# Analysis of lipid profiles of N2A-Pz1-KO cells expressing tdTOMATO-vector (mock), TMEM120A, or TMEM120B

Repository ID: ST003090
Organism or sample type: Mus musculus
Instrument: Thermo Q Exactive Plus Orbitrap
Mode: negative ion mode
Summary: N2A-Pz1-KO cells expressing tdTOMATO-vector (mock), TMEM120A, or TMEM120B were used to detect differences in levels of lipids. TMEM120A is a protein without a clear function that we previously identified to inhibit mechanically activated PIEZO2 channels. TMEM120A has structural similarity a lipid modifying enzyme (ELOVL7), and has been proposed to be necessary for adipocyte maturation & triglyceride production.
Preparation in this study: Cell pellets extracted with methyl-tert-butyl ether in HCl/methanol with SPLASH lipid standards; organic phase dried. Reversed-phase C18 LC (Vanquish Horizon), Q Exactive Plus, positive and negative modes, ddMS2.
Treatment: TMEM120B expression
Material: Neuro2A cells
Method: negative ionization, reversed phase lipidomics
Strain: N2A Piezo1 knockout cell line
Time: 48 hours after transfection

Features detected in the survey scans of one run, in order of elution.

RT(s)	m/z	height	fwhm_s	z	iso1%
811	562.3744	1.3e5	6	-	-
811	587.3705	1.2e5	8	-	-
811	870.5297	1.2e5	7	-	-
811	753.5430	1.1e5	10	-	-
811	926.6508	7.7e4	9	-	-
811	504.3902	7.7e4	7	-	-
811	874.6419	7.4e4	9	-	-
811	485.2727	6.9e4	5	-	-
811	561.3777	6.8e4	6	-	-
811	529.2795	6.8e4	4	-	-
811	846.5725	6.2e4	4	-	-
811	234.0260	5.4e4	8	-	-
811	929.6133	5.3e4	7	-	-
811	509.3376	2.7e5	8	1	39
811	736.4778	1.4e5	10	-	-
811	527.4314	1.3e5	9	-	-
811	780.2508	1.3e5	4	-	-
811	1161.7370	1.1e5	12	-	-
811	220.0268	9.4e4	11	-	-
811	864.6368	8.8e4	13	-	-
811	592.3982	8.0e4	8	-	-
811	265.0481	8.0e4	18	-	-
811	232.0488	7.3e4	12	-	-
811	518.3675	5.5e4	6	-	-
812	421.3298	3.3e5	8	1	23
812	558.4659	3.0e5	8	1	40
812	694.2715	2.6e5	6	1	34
812	692.4521	2.4e5	9	-	-
812	876.6084	2.4e5	9	-	-
812	428.8736	2.4e5	36	-	-
812	648.4972	2.2e5	7	1	40
812	492.3499	1.1e5	6	-	-
812	818.5501	1.1e5	6	-	-
812	435.3146	1.1e5	8	-	-
812	622.5863	1.1e5	9	-	-
812	559.3596	1.1e5	5	-	-
812	807.5872	9.8e4	11	-	-
812	755.9573	9.2e4	10	2	72
812	533.3820	8.9e4	10	-	-
812	780.3329	7.3e4	11	-	-
812	316.9075	6.1e4	7	-	-
812	285.0356	5.9e4	15	-	-
812	297.1529	3.3e5	10	-	-
812	863.3336	1.8e5	10	1	36
812	488.3791	1.8e5	10	1	32
812	904.6051	1.4e5	13	1	54
812	206.0070	8.0e4	16	-	-
812	807.2691	6.8e4	6	-	-
812	318.9045	6.4e4	17	-	-
812	491.3527	5.7e4	3	-	-
813	824.5824	3.0e5	16	1	53
813	924.5968	2.2e5	9	1	66
813	762.5682	2.0e5	10	1	54
813	609.9019	9.7e4	20	-	-
813	432.8676	9.7e4	29	-	-
813	375.3034	9.4e4	6	-	-
813	783.5182	7.8e4	9	-	-
813	655.3892	5.9e4	7	-	-
813	800.5836	2.2e5	12	1	56
813	752.5400	1.7e5	8	-	-
813	845.6043	1.6e5	11	-	-
813	401.3443	1.5e5	8	-	-
813	467.2437	1.4e5	21	-	-
813	829.5803	1.3e5	11	-	-
813	717.5173	1.3e5	11	-	-
813	499.4729	8.4e4	11	-	-
813	531.4656	6.3e4	5	-	-
813	704.5238	5.3e4	3	-	-
813	685.3475	5.2e4	4	-	-
814	803.5826	3.0e5	22	-	-
814	846.5301	2.9e5	7	1	53
814	401.3191	1.4e5	6	-	-
814	839.6036	9.6e4	8	-	-
814	1162.7407	7.3e4	19	-	-
814	351.2207	6.5e4	11	-	-
814	962.3318	6.4e4	7	-	-
814	921.6288	6.1e4	11	-	-
814	805.2978	2.1e5	9	-	-
814	447.3453	2.0e5	7	-	-
814	699.4795	1.5e5	24	1	47
814	871.6185	1.2e5	8	1	55
814	575.4104	7.4e4	7	-	-
814	737.4812	5.7e4	7	-	-
814	221.0231	5.6e4	7	-	-
814	477.0274	5.3e4	3	-	-
815	768.5346	3.1e5	5	1	44
815	914.6511	9.2e4	5	1	56
815	558.4850	9.0e4	6	-	-
815	845.5699	8.6e4	10	-	-
815	780.5626	7.8e4	7	-	-
815	427.0536	5.7e4	10	-	-
815	393.3736	3.2e5	17	1	31
815	894.2511	1.9e5	6	-	-
815	430.8706	1.9e5	22	-	-
815	728.5336	1.6e5	8	-	-
815	912.5967	7.9e4	7	-	-
815	430.3403	6.5e4	5	-	-
815	663.5354	6.5e4	2	-	-
816	764.4697	1.7e5	5	-	-
816	513.4884	1.6e5	11	-	-
816	579.3938	1.2e5	22	-	-
816	1129.7453	1.2e5	2	2	143
816	838.6210	1.1e5	11	1	57
816	461.3304	6.3e4	6	-	-
816	956.5864	6.0e4	5	-	-
816	479.0243	4.6e4	4	-	-
816	1137.7363	4.4e4	5	-	-
816	934.6384	2.8e5	6	1	53
816	555.5106	2.8e5	8	1	34
816	838.6001	1.9e5	8	-	-
816	591.5718	1.6e5	13	1	54
816	650.4035	1.4e5	12	-	-
816	770.5306	9.4e4	4	-	-
816	635.4122	7.1e4	9	-	-
816	448.3487	6.3e4	8	-	-
816	255.1602	5.6e4	11	-	-
817	488.8946	1.6e5	34	-	-
817	920.6250	9.6e4	11	-	-
817	313.0783	7.6e4	7	-	-
817	389.2695	6.8e4	22	-	-
817	901.6205	5.7e4	13	-	-
817	754.5376	5.7e4	7	-	-
817	277.1444	5.4e4	3	-	-
817	397.3686	4.7e4	7	-	-
817	829.5971	2.2e5	6	-	-
817	786.6124	1.8e5	11	1	52
817	239.0597	7.8e4	18	-	-
817	718.5392	5.9e4	6	-	-
817	662.5207	5.8e4	5	-	-
817	491.4078	5.1e4	5	-	-
817	678.4364	4.6e4	4	-	-
818	427.3599	1.3e5	8	-	-
818	471.3668	1.3e5	11	-	-
818	1144.2583	9.5e4	6	-	-
818	952.2904	2.5e5	8	1	42
818	884.6028	1.3e5	10	-	-
818	445.3511	1.1e5	7	-	-
818	651.9483	9.5e4	10	-	-
818	486.8975	9.4e4	19	-	-
818	470.3703	5.9e4	7	-	-
818	471.4222	5.5e4	6	-	-
819	1143.7568	2.0e5	8	-	-
819	960.6569	1.1e5	8	-	-
819	514.4919	7.4e4	9	-	-
819	1142.7530	2.6e5	7	2	93
819	952.2665	1.6e5	9	-	-
819	511.4840	1.3e5	6	-	-
819	696.4884	9.6e4	4	-	-
819	954.2636	6.1e4	3	-	-
819	284.2594	5.9e4	4	-	-
819	1125.9265	5.8e4	4	-	-
819	962.6142	5.8e4	4	-	-
820	625.4969	8.9e4	5	-	-
820	315.2288	6.5e4	7	-	-
820	1163.7523	1.4e5	8	1	73
820	623.9173	1.2e5	10	-	-
820	515.4293	1.1e5	7	-	-
820	797.5502	9.2e4	9	-	-
820	226.0576	7.1e4	9	-	-
820	204.9402	7.0e4	8	-	-
820	289.0306	4.5e4	6	-	-
821	982.6010	1.2e5	8	-	-
821	1042.8441	8.1e4	7	-	-
821	1124.9229	7.3e4	6	-	-
821	285.9997	4.6e4	5	-	-
821	661.5174	1.6e5	16	-	-
821	1144.7591	4.5e4	2	-	-
821	722.5343	4.3e4	5	-	-
822	817.8541	7.3e4	9	-	-
822	817.6366	6.8e4	3	-	-
822	411.3841	2.3e5	9	-	-
822	877.6189	1.8e5	7	-	-
822	745.5587	1.6e5	8	-	-
822	288.9977	5.3e4	12	-	-
822	635.5981	5.1e4	3	-	-
823	776.5259	1.9e5	9	-	-
823	764.5829	1.9e5	13	-	-
823	634.4087	1.8e5	4	-	-
823	820.7775	1.2e5	9	-	-
823	902.8572	1.2e5	3	1	43
824	750.5376	3.3e5	4	-	-
824	661.5560	2.5e5	10	-	-
824	392.3611	1.6e5	10	-	-
824	266.1509	2.4e5	6	-	-
824	692.5150	1.6e5	7	-	-
824	792.7475	1.3e5	4	-	-
824	228.2049	7.9e4	5	-	-
825	453.3946	3.3e5	8	-	-
825	822.6040	3.2e5	12	-	-
825	677.5526	3.0e5	8	1	62
825	285.2708	2.6e5	7	-	-
825	702.5082	2.3e5	6	1	63
825	537.5074	1.8e5	9	-	-
825	698.5142	1.6e5	7	-	-
825	1178.7875	1.5e5	11	-	-
825	687.5344	1.4e5	12	-	-
825	960.3526	1.2e5	4	-	-
825	778.2984	1.1e5	5	-	-
825	834.3041	8.6e4	5	-	-
825	816.6330	2.3e5	13	-	-
